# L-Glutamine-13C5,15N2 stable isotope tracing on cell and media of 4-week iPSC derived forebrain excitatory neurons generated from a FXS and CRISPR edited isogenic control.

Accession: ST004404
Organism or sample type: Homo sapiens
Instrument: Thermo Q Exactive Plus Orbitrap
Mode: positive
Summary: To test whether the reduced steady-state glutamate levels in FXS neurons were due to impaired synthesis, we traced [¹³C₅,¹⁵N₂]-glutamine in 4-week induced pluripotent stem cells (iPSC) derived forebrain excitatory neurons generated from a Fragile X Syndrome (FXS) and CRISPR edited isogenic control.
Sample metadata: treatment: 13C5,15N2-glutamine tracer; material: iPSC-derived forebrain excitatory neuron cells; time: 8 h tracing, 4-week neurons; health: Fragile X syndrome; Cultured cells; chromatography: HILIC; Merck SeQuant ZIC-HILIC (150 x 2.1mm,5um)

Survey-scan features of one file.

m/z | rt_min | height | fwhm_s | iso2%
209.154 | 2.25 | 1.1e5 | 20 | -
115.076 | 2.25 | 1.1e5 | 20 | -
139.075 | 2.25 | 9.5e4 | 20 | -
173.082 | 2.25 | 9.3e4 | 63 | -
109.065 | 2.25 | 8.5e4 | 20 | -
328.233 | 2.28 | 2.6e5 | 7 | -
183.102 | 2.28 | 1.3e5 | 19 | -
352.233 | 2.28 | 1.3e5 | 6 | -
353.048 | 2.28 | 1.2e5 | 7 | -
490.243 | 2.28 | 1.0e5 | 14 | -
150.091 | 2.28 | 9.0e4 | 11 | -
360.201 | 2.30 | 6.7e5 | 9 | -
379.070 | 2.30 | 5.6e5 | 17 | -
476.306 | 2.30 | 4.9e5 | 10 | -
520.333 | 2.30 | 1.8e5 | 10 | -
402.270 | 2.30 | 1.8e5 | 9 | -
311.206 | 2.30 | 1.6e5 | 7 | -
159.077 | 2.30 | 7.6e4 | 31 | -
163.133 | 2.30 | 5.6e4 | 7 | -
432.280 | 2.33 | 1.0e6 | 10 | -
244.191 | 2.33 | 9.5e5 | 7 | -
358.243 | 2.33 | 3.6e5 | 9 | -
331.109 | 2.33 | 2.1e5 | 7 | -
273.091 | 2.33 | 1.9e5 | 17 | -
418.246 | 2.33 | 8.9e4 | 6 | -
230.248 | 2.33 | 8.6e4 | 9 | -
314.217 | 2.35 | 3.4e5 | 9 | -
209.139 | 2.35 | 1.4e5 | 10 | -
266.173 | 2.35 | 1.3e5 | 7 | -
374.220 | 2.35 | 1.1e5 | 6 | -
198.185 | 2.35 | 1.1e5 | 10 | -
289.248 | 2.35 | 8.6e4 | 6 | -
462.212 | 2.37 | 4.7e5 | 9 | -
417.154 | 2.37 | 4.2e5 | 7 | -
128.954 | 2.37 | 4.2e5 | 10 | -
165.031 | 2.37 | 4.1e5 | 10 | -
434.181 | 2.37 | 2.5e5 | 9 | -
193.144 | 2.37 | 2.4e5 | 11 | -
297.191 | 2.37 | 2.4e5 | 10 | -
309.147 | 2.37 | 2.1e5 | 7 | -
